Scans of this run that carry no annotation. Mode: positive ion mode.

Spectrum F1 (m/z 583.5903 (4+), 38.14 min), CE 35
406.013 655
406.963 55
462.390 53
464.531 50
493.149 54
499.053 244
508.241 125
533.580 226
540.395 80
550.479 170
555.851 59
596.655 199
653.531 45
655.650 56
660.765 219
667.912 999
668.746 405
704.905 66
710.450 124
711.109 341
713.549 118
714.572 63
726.184 55
727.448 122
728.570 53
739.042 105
739.816 170
761.817 712
762.711 123
810.556 714
811.659 314
1883.841 94
1923.831 87
1952.586 133
1958.464 352
1991.928 94

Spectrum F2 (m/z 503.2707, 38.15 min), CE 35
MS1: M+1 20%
197.062 91
198.139 23
215.056 22
225.014 58
226.153 16
243.132 999
244.199 206
261.126 751
262.185 144
372.215 764
373.199 249
390.216 37
391.313 14
457.247 39
458.260 23
467.356 11
485.257 455
486.374 255

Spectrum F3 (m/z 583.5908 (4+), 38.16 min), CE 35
405.978 743
462.290 69
499.120 288
508.627 87
533.256 279
540.321 69
550.465 182
551.438 68
555.797 124
596.486 204
655.688 130
660.704 307
667.720 755
668.406 999
669.525 114
705.201 132
710.800 441
713.497 144
714.560 79
727.282 115
739.328 274
740.333 94
761.553 382
762.268 388
810.533 706
811.557 346
1191.801 84
1192.799 79
1922.370 102
1923.609 314
1934.757 102
1959.819 153
1968.397 168
1971.460 71
1973.169 868
1977.028 73

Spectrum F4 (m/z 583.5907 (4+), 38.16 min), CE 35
405.942 647
462.365 64
493.336 87
498.949 177
508.235 95
533.593 357
550.455 152
555.486 74
596.477 116
597.237 99
653.470 61
655.465 65
660.427 109
661.250 70
667.718 509
668.424 882
705.154 92
710.855 351
713.417 140
714.501 79
739.441 174
761.779 617
762.780 152
810.577 524
811.580 264
812.560 63
1892.207 75
1935.544 108
1936.622 61
1941.610 216
1954.066 92
1965.166 60
1966.266 999
1975.737 153
1995.177 641
1996.418 197

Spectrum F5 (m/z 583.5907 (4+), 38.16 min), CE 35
405.834 352
406.439 103
462.539 33
498.888 98
508.242 105
533.540 141
550.454 87
551.416 35
555.698 65
566.325 40
596.687 129
653.498 42
655.659 33
660.639 104
668.019 999
705.383 46
710.794 176
713.516 122
727.448 54
739.199 102
740.010 33
761.499 193
762.183 273
778.679 39
794.397 36
810.602 425
811.585 133
1191.889 47
1911.358 51
1957.379 61
1970.894 81
1975.211 42
1982.419 111
1983.835 32
1987.898 85
1989.400 48

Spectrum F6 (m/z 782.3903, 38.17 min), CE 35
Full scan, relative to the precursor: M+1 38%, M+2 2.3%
226.145 86
293.170 12
310.275 131
355.300 18
358.334 25
372.394 26
373.349 159
376.220 144
389.457 15
407.253 787
470.415 17
473.333 20
535.312 12
536.442 26
538.644 11
554.326 568
555.467 301
583.451 32
601.405 405
619.484 23
636.425 40
651.413 73
746.514 76
750.228 61
764.421 999
765.419 27

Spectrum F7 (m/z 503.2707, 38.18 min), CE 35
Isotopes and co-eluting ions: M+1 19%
197.134 104
198.180 57
215.108 26
216.130 14
225.121 62
226.149 29
243.100 999
244.162 450
261.070 792
262.157 336
344.112 10
354.303 11
355.260 15
372.166 681
373.235 586
390.067 34
391.267 27
401.331 14
441.711 12
457.239 33
458.297 39
476.466 10
485.270 394
486.249 460
492.227 12

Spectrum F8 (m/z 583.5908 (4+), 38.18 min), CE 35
405.803 535
406.433 265
499.020 237
508.201 143
533.537 300
540.547 72
550.568 149
551.562 64
596.578 231
597.683 56
651.940 70
660.684 173
667.735 732
668.439 999
669.553 60
696.384 58
705.076 71
710.833 377
711.524 116
713.604 186
714.568 55
727.486 90
739.291 301
761.792 731
762.766 165
794.559 58
810.605 657
811.532 328
812.613 94
855.462 66
1957.612 62
1963.821 86
1979.835 97
1988.244 266
1994.745 197
1997.513 200

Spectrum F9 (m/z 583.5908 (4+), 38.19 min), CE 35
405.803 596
406.423 235
462.521 67
493.178 66
498.898 201
508.328 195
525.366 77
533.404 408
550.452 200
551.486 84
555.768 84
596.723 228
655.245 80
656.295 81
660.740 207
667.735 999
668.354 936
704.819 73
710.759 514
713.525 212
726.068 64
727.313 138
739.194 236
740.211 58
752.557 82
761.755 988
762.683 151
810.552 770
811.473 339
812.679 60
1191.865 98
1961.298 76
1964.182 91
1982.700 131
1985.832 120
1995.744 75

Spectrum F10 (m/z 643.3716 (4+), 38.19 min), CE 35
405.974 622
442.341 70
548.062 91
550.430 165
570.361 69
578.803 172
582.130 106
587.989 999
588.717 243
615.516 78
620.419 74
667.614 246
668.528 108
710.899 74
713.471 152
739.357 226
761.565 71
762.566 95
777.895 80
778.581 135
794.876 71
810.547 792
811.498 271
812.646 86
824.760 105
872.435 88
881.322 782
882.326 273
966.639 61
1001.395 71
1898.610 56
1899.788 109
1931.281 181
1951.303 128
1971.741 72
1998.515 136

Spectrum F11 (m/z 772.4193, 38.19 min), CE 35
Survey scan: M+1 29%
243.158 90
339.193 68
367.073 103
371.218 115
372.271 147
381.164 103
384.183 68
389.188 68
467.244 96
468.227 86
478.299 270
482.283 76
484.219 85
485.304 66
494.485 137
495.270 495
503.361 242
510.290 119
512.279 422
528.156 111
578.581 82
579.278 119
589.315 126
596.410 190
602.305 126
606.413 199
607.259 739
613.287 137
623.512 482
624.351 999
641.372 980
659.380 140
736.517 95
737.482 269
754.372 410
755.445 966

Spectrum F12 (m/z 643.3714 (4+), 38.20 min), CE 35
405.951 464
539.167 53
547.764 53
550.447 196
570.431 65
578.728 109
582.286 57
588.111 909
620.555 55
660.868 57
667.602 266
668.541 131
710.685 87
713.622 124
714.540 54
739.160 227
740.298 59
761.532 68
762.265 82
775.537 65
778.257 162
778.931 61
810.531 745
811.504 305
812.542 58
824.931 103
872.369 53
881.381 999
882.316 166
1912.859 71
1914.492 57
1958.996 187
1981.497 66
1988.235 55
1995.556 349
1996.459 65

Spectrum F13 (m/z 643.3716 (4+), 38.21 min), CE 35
405.990 536
406.789 74
442.304 100
462.461 77
517.391 70
548.041 87
550.320 241
578.726 247
582.267 137
587.991 788
588.641 328
615.435 174
620.254 83
660.508 89
667.555 309
668.534 98
710.645 79
713.694 147
739.159 145
739.954 94
761.726 114
775.279 66
778.531 213
810.564 849
811.564 374
812.604 91
815.659 66
872.591 83
881.397 999
882.243 284
966.756 68
1094.665 61
1962.455 117
1972.144 353
1986.797 143
1990.615 299

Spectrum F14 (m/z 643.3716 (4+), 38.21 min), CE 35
405.935 462
442.191 81
525.079 89
544.418 53
547.944 58
550.447 173
570.447 78
579.015 97
582.260 74
584.026 104
588.052 999
596.583 79
620.264 86
660.828 78
667.612 216
668.417 134
711.083 104
713.483 200
739.275 266
754.707 54
761.728 166
775.132 57
778.264 232
810.531 851
811.605 280
812.546 63
815.682 66
824.931 119
872.342 80
881.329 926
882.167 168
966.694 79
1094.690 68
1965.958 58
1977.640 140
1981.219 90

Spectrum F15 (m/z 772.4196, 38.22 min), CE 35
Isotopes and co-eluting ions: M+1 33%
243.038 71
371.241 90
372.299 115
381.224 90
384.398 70
389.161 84
411.060 61
467.413 74
468.288 60
471.352 64
478.214 387
494.513 135
495.269 435
503.211 180
508.111 64
510.220 118
511.222 59
512.286 360
528.354 88
539.340 78
578.759 62
579.484 67
589.298 112
596.445 158
602.422 95
606.413 236
607.299 658
613.468 108
623.382 436
624.419 999
641.366 905
659.420 105
736.610 85
737.536 228
754.394 450
755.488 889

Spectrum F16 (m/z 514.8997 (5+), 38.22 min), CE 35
405.951 999
407.006 63
408.501 103
434.435 865
441.336 614
442.275 106
451.408 93
458.630 99
465.731 346
492.722 158
499.450 313
501.516 359
502.260 87
506.366 314
540.037 58
544.032 65
548.050 58
550.389 574
551.442 85
570.308 97
578.676 146
582.278 66
583.941 490
588.089 865
611.012 83
667.581 187
668.449 174
713.481 213
714.547 53
761.793 96
810.518 364
811.529 186
1839.597 92
1943.799 90
1966.609 122
1994.545 59

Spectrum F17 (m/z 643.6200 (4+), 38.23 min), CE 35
405.990 377
547.963 46
550.435 171
570.481 62
578.904 165
582.006 53
588.072 999
667.723 247
668.612 76
710.801 93
713.524 108
714.530 52
739.244 139
739.957 84
761.491 58
762.234 48
775.352 65
778.475 133
794.834 57
810.579 670
811.484 235
812.630 57
815.853 70
824.734 86
881.385 780
882.292 219
1001.426 46
1792.243 78
1920.023 78
1943.515 52
1959.914 258
1963.332 69
1986.736 181
1987.661 54
1990.619 97
1996.525 52

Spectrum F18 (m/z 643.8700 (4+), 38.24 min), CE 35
405.984 489
442.208 80
548.104 56
550.360 170
551.506 59
570.406 69
578.416 67
579.083 144
582.514 122
588.169 999
615.394 58
620.303 59
667.666 231
668.548 91
713.510 129
739.268 171
761.483 101
762.252 95
775.121 80
778.026 130
778.626 113
794.741 51
810.545 722
811.558 309
812.600 63
815.887 55
825.280 68
881.367 980
882.292 294
966.543 52
1901.595 84
1936.784 57
1954.120 45
1959.420 230
1991.745 62
1992.488 70

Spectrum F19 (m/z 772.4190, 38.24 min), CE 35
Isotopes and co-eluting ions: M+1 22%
243.122 69
339.107 53
371.261 92
372.329 110
381.065 103
384.225 103
389.171 57
467.351 107
468.354 55
477.841 65
478.443 231
486.241 63
494.745 234
495.435 363
503.326 253
508.285 83
510.096 94
511.489 75
512.318 400
525.298 53
528.227 125
579.211 104
589.318 125
596.238 179
602.409 135
606.260 167
607.303 759
613.341 140
623.491 386
624.321 999
641.282 938
659.227 105
736.480 73
737.445 212
754.578 537
755.522 867

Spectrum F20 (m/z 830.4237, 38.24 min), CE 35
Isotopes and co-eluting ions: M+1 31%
244.142 40
357.174 50
358.173 107
438.137 67
454.133 51
455.458 73
471.315 88
472.244 169
489.310 226
550.289 65
557.481 46
567.351 705
568.363 187
584.397 87
585.302 625
602.330 542
654.324 54
663.388 43
664.336 106
665.263 206
680.549 53
681.478 299
682.301 688
683.323 100
699.291 476
700.336 76
768.447 46
777.612 65
778.415 201
785.285 51
794.562 458
795.527 741
796.483 619
811.782 38
812.437 571
813.491 999

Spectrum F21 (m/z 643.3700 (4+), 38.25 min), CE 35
405.969 491
442.209 56
525.335 57
544.345 51
548.019 56
550.404 167
570.490 61
578.734 172
582.136 88
588.030 886
596.483 46
611.076 47
615.537 56
620.391 74
660.640 71
667.627 216
668.433 72
710.676 126
713.428 121
714.534 49
739.339 194
761.483 46
762.275 47
775.065 61
777.996 146
778.732 77
810.561 676
811.527 295
812.644 46
815.755 50
824.756 136
881.427 999
882.271 99
1941.265 52
1984.811 300
1999.759 121

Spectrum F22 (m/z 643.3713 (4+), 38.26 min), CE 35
405.983 428
470.099 45
544.435 56
550.496 134
570.363 41
578.765 208
582.760 54
588.095 999
611.037 42
615.436 75
620.462 51
660.660 40
667.636 130
668.554 63
710.829 63
713.727 97
738.999 95
739.727 128
761.827 108
775.277 68
778.263 161
779.210 50
810.565 565
811.518 223
812.544 59
815.755 42
824.500 40
825.318 58
872.763 41
881.088 358
881.860 534
882.758 87
1949.295 99
1977.523 54
1982.313 137
1988.750 49

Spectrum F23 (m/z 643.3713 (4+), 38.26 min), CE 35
405.948 493
442.398 73
484.104 53
539.220 100
544.475 69
547.961 81
550.367 241
570.451 70
578.754 183
582.312 155
583.087 57
588.034 999
615.279 66
620.248 85
660.539 54
667.644 304
668.384 132
713.535 152
739.187 221
761.760 141
775.375 82
778.225 270
794.989 79
810.546 757
811.533 249
815.855 65
824.863 57
881.353 891
882.166 153
966.512 55
1094.759 52
1784.338 82
1976.893 184
1978.706 67
1994.588 82
1995.288 757

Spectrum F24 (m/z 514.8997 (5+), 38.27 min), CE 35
405.858 714
406.485 315
408.625 176
434.385 999
441.388 506
442.232 123
451.364 113
458.597 176
465.591 432
492.801 280
499.380 362
501.594 350
502.405 120
506.304 254
544.281 155
547.945 94
550.370 459
551.459 117
570.490 79
578.721 200
583.846 402
588.185 919
596.546 82
610.847 107
667.657 238
668.388 201
713.643 203
761.883 96
810.498 365
811.529 213
1940.073 130
1969.297 106
1985.096 123
1988.829 144
1992.995 90
1999.511 99

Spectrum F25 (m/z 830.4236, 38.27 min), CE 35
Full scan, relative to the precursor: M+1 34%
357.091 74
358.138 40
438.241 77
455.264 37
456.311 47
471.420 132
472.288 87
489.271 143
540.359 63
550.236 90
557.314 43
567.345 618
568.234 166
585.201 685
602.400 436
637.309 41
664.521 161
665.294 136
680.467 78
681.445 248
682.282 662
683.261 111
697.304 39
698.653 56
699.360 352
700.375 68
767.560 51
777.346 85
778.379 201
785.455 45
794.596 459
795.453 753
796.428 662
811.691 62
812.390 630
813.373 999

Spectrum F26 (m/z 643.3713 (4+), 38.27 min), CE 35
406.012 421
407.046 50
442.250 50
517.115 44
548.026 59
550.399 114
570.531 45
578.593 97
582.443 80
583.705 59
588.079 999
589.194 48
610.932 43
615.476 68
660.504 57
667.591 251
668.446 149
710.776 88
713.533 150
739.258 167
740.118 71
761.832 92
778.262 155
810.588 638
811.575 266
812.502 69
824.665 71
872.529 46
881.385 650
882.366 296
1094.666 44
1929.268 48
1949.511 87
1950.900 50
1981.774 54
1985.377 79

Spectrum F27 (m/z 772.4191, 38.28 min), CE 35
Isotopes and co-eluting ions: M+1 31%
371.269 87
372.295 120
467.264 75
478.192 311
479.269 116
484.407 73
485.362 77
494.536 129
495.299 495
496.294 152
503.286 206
510.285 131
511.272 99
512.283 353
513.379 98
528.463 76
579.280 85
589.271 115
596.354 111
602.279 75
606.565 231
607.344 574
608.295 235
613.343 122
623.526 444
624.361 999
625.369 306
641.356 952
642.374 339
659.278 94
736.514 72
737.448 188
738.442 102
754.436 354
755.445 962
756.493 442

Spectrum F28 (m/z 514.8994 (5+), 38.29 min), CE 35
405.993 934
407.034 80
408.375 87
434.463 795
441.388 449
442.243 73
451.358 97
458.713 183
461.243 59
465.818 350
489.065 53
492.676 215
499.454 333
501.044 98
501.857 418
506.464 241
533.417 59
548.090 82
550.503 439
551.510 106
570.377 92
578.754 158
582.346 95
583.984 401
588.091 999
596.668 70
660.662 87
667.584 226
668.458 179
713.553 240
761.900 122
810.594 334
811.539 195
1913.199 171
1971.137 98
1991.564 71

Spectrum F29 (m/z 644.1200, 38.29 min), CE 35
240.076 23
284.193 25
382.940 21
405.982 451
407.137 32
437.357 19
438.905 20
442.292 67
462.250 41
470.108 20
484.089 22
525.628 36
526.554 20
529.851 41
538.968 32
539.755 40
541.000 35
544.193 59
544.825 37
548.002 48
549.229 24
550.454 250
551.410 59
570.396 74
578.729 150
579.461 23
582.289 118
583.738 49
587.972 999
588.594 285
589.448 42
596.551 45
611.178 33
615.529 114
620.077 36
620.733 96

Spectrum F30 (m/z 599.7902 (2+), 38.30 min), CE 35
214.985 13
239.065 30
480.874 15
483.932 14
492.857 999
494.181 17
509.349 22
581.759 11
590.767 23
847.522 23
887.684 14
960.580 172
961.414 11
984.589 98
1017.545 35

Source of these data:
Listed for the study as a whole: food metagenome, blank sample
Acquired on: LTQ-FT (Thermo Fisher Scientific)
This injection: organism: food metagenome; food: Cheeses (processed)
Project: Untargeted metabolome analysis of foods using LC-MS (1)
